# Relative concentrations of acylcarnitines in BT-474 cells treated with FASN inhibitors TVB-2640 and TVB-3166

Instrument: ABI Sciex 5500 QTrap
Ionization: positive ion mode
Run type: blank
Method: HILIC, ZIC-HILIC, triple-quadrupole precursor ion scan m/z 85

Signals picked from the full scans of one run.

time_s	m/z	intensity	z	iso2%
250	69.070	2.4e3	-	-
270	86.096	2.9e3	-	-
270	69.070	2.2e3	-	-
277	69.070	1.5e3	-	-
293	69.070	1.2e3	-	-
362	122.027	1.9e6	-	-
385	90.055	8.3e4	-	-
427	76.039	1.2e5	-	-
585	60.080	1.9e3	-	-
